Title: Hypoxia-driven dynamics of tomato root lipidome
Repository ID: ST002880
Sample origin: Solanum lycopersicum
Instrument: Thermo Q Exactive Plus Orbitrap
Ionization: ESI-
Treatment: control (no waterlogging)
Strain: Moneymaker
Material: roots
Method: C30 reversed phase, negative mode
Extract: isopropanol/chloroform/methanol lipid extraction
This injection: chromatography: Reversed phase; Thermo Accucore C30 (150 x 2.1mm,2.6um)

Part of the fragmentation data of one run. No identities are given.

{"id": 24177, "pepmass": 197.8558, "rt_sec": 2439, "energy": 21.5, "mzs": [56.047, 67.902, 69.997, 97.929, 99.924, 141.854, 153.091, 197.856], "intensities": [2, 2, 22, 2, 2, 2, 3, 100]}

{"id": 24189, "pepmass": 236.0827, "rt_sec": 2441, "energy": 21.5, "mzs": [71.934, 87.924, 91.930, 103.919, 145.930, 174.008, 176.025, 178.040, 190.928, 199.851, 200.850, 227.073, 236.083], "intensities": [12, 19, 11, 46, 23, 29, 72, 100, 12, 17, 15, 13, 38]}

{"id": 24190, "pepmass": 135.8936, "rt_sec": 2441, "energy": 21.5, "mzs": [51.040, 64.047, 71.002, 82.006, 93.033, 99.924, 107.103, 111.023, 135.893], "intensities": [5, 4, 4, 4, 6, 11, 4, 4, 100]}

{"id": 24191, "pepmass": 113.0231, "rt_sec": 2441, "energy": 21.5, "mzs": [68.994], "intensities": [100]}

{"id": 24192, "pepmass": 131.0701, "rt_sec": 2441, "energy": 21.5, "mzs": [60.948, 85.064, 87.044, 98.938, 99.924, 113.925], "intensities": [3, 6, 15, 6, 36, 100]}

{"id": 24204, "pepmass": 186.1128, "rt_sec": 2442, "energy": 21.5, "mzs": [92.041, 99.924, 125.096, 142.897, 158.892, 186.113], "intensities": [3, 4, 63, 10, 17, 100]}

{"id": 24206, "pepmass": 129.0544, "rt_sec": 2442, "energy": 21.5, "mzs": [81.111, 84.984, 85.028, 85.937, 99.925, 129.054], "intensities": [16, 71, 36, 13, 100, 22]}

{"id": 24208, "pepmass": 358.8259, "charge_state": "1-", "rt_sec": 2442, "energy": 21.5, "mzs": [56.574, 61.505, 70.106, 70.110, 70.503, 199.850, 300.783, 354.684], "intensities": [4, 4, 14, 29, 5, 100, 5, 5]}

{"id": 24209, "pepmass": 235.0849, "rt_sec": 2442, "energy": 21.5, "mzs": [70.983, 90.932, 103.919, 114.064, 131.146, 134.894, 145.016, 146.959, 178.039, 189.042, 199.851], "intensities": [88, 24, 19, 18, 17, 25, 36, 22, 17, 17, 100]}

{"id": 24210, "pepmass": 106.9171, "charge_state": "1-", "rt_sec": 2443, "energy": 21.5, "mzs": [50.857, 57.218, 71.122, 71.127, 71.130, 89.924, 106.917], "intensities": [15, 15, 58, 30, 23, 58, 100]}

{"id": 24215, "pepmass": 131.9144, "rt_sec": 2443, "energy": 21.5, "mzs": [99.924, 100.932, 115.919], "intensities": [6, 6, 100]}

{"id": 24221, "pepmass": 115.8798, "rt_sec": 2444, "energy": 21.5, "mzs": [70.584, 99.924], "intensities": [11, 100]}

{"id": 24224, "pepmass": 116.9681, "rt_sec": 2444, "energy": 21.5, "mzs": [99.924, 100.924], "intensities": [100, 21]}

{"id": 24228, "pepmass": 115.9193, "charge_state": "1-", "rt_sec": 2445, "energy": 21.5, "mzs": [99.924, 115.919], "intensities": [12, 100]}

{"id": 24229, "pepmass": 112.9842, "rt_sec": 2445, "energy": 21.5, "mzs": [68.994, 69.257, 112.984], "intensities": [100, 4, 9]}

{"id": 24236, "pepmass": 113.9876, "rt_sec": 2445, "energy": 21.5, "mzs": [68.994, 69.998, 77.086, 97.930, 113.987], "intensities": [64, 50, 5, 100, 10]}

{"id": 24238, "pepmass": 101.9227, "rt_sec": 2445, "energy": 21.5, "mzs": [99.924, 101.923], "intensities": [100, 55]}

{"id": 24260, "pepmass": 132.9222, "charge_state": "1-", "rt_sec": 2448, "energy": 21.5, "mzs": [100.932, 115.919, 116.920, 132.922], "intensities": [9, 100, 5, 19]}

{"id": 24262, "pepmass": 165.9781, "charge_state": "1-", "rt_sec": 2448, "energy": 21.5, "mzs": [134.006, 165.978], "intensities": [1, 100]}

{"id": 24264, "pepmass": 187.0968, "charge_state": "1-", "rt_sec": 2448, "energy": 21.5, "mzs": [74.077, 99.924, 113.925, 125.096, 127.080, 142.897, 143.898, 158.892, 159.893, 187.097], "intensities": [3, 3, 4, 48, 2, 8, 10, 15, 19, 100]}

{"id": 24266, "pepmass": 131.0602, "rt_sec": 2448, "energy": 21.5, "mzs": [82.888, 85.064, 87.044, 98.938, 99.924, 113.925, 131.060], "intensities": [3, 5, 16, 5, 30, 90, 100]}

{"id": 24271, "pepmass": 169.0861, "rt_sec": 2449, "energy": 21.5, "mzs": [63.085, 71.048, 125.059, 125.096, 169.086], "intensities": [8, 7, 9, 100, 47]}

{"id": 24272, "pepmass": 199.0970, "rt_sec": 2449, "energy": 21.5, "mzs": [69.994, 96.925, 97.088, 97.930, 99.925, 108.925, 110.942, 152.915, 154.895, 154.932, 155.107, 155.893, 156.894, 166.890, 170.940, 199.098], "intensities": [14, 42, 12, 68, 60, 15, 100, 29, 22, 19, 30, 36, 49, 15, 16, 84]}

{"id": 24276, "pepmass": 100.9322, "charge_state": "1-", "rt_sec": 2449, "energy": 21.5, "mzs": [99.924, 100.898, 100.925, 100.932, 100.963], "intensities": [26, 1, 21, 100, 1]}

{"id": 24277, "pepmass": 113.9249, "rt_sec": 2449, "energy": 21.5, "mzs": [68.994, 69.998, 77.912, 97.930, 113.925], "intensities": [8, 8, 1, 11, 100]}

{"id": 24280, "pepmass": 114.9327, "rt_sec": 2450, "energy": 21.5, "mzs": [68.994, 97.930, 99.924, 114.933], "intensities": [2, 9, 91, 100]}

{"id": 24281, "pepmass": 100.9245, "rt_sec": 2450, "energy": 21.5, "mzs": [83.929, 100.925], "intensities": [2, 100]}

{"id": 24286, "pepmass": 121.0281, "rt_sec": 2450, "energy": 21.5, "mzs": [94.028, 121.028], "intensities": [10, 100]}

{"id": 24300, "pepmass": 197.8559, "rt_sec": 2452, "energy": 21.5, "mzs": [50.934, 53.947, 63.088, 70.942, 71.104, 153.092, 180.819, 197.856], "intensities": [2, 2, 2, 2, 3, 2, 2, 100]}

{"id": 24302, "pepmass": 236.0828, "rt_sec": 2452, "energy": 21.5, "mzs": [88.970, 91.930, 93.064, 103.919, 107.037, 111.862, 135.992, 145.930, 174.009, 176.025, 178.040, 190.927, 199.850, 236.084], "intensities": [9, 30, 10, 54, 11, 10, 11, 20, 18, 54, 100, 19, 16, 16]}

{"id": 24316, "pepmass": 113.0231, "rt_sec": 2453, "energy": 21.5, "mzs": [68.994], "intensities": [100]}

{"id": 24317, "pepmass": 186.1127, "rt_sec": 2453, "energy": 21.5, "mzs": [99.924, 125.096, 142.897, 158.892, 169.971, 186.113], "intensities": [7, 59, 11, 10, 4, 100]}

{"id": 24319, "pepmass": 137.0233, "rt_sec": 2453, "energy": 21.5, "mzs": [93.033, 137.023], "intensities": [100, 90]}

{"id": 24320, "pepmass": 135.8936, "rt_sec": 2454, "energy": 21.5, "mzs": [66.378, 70.596, 70.600, 75.509, 99.924, 118.615, 135.894], "intensities": [5, 18, 14, 4, 11, 5, 100]}

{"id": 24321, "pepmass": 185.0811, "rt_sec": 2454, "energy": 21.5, "mzs": [71.990, 99.924, 116.060, 125.096, 140.899, 141.091, 156.894, 185.081], "intensities": [11, 34, 12, 32, 66, 92, 100, 65]}

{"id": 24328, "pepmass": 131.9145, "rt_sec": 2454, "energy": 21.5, "mzs": [99.924, 100.932, 115.919], "intensities": [6, 6, 100]}

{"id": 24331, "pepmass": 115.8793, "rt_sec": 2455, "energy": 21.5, "mzs": [70.757, 99.924, 115.877], "intensities": [11, 100, 5]}

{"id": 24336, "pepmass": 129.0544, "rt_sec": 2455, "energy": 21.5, "mzs": [70.982, 84.937, 84.984, 85.028, 99.924], "intensities": [100, 18, 88, 48, 81]}

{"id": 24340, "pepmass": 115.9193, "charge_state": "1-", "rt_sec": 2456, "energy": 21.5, "mzs": [99.924, 115.919], "intensities": [12, 100]}

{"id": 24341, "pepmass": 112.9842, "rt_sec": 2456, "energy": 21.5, "mzs": [68.994, 69.254, 112.984], "intensities": [100, 4, 9]}

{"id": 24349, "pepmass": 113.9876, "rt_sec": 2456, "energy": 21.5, "mzs": [63.085, 68.994, 69.959, 69.998, 97.930, 113.987], "intensities": [5, 69, 5, 58, 100, 12]}

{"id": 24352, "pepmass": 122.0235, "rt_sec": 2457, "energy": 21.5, "mzs": [70.946, 70.950, 77.046, 94.028, 122.024], "intensities": [48, 31, 13, 49, 100]}

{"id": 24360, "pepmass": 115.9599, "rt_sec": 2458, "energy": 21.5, "mzs": [70.454, 99.924], "intensities": [13, 100]}

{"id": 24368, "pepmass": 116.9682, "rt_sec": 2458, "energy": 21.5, "mzs": [99.924, 100.924], "intensities": [100, 17]}

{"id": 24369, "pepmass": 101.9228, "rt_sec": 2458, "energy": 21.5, "mzs": [99.924, 101.923], "intensities": [100, 47]}

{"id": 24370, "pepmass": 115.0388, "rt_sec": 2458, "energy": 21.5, "mzs": [68.994, 97.930, 99.924], "intensities": [3, 10, 100]}

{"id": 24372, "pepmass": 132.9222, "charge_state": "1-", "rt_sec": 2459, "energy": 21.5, "mzs": [100.932, 115.919, 116.919, 132.922], "intensities": [10, 100, 4, 21]}

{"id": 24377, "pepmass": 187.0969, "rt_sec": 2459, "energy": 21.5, "mzs": [80.934, 98.937, 99.924, 104.982, 116.927, 125.096, 142.897, 143.898, 158.892, 159.893, 187.097], "intensities": [3, 3, 6, 3, 3, 49, 8, 13, 13, 20, 100]}

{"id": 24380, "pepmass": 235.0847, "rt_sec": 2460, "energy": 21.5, "mzs": [90.932, 106.927, 134.894, 145.016, 145.930, 146.959, 199.850], "intensities": [21, 19, 58, 44, 20, 24, 100]}
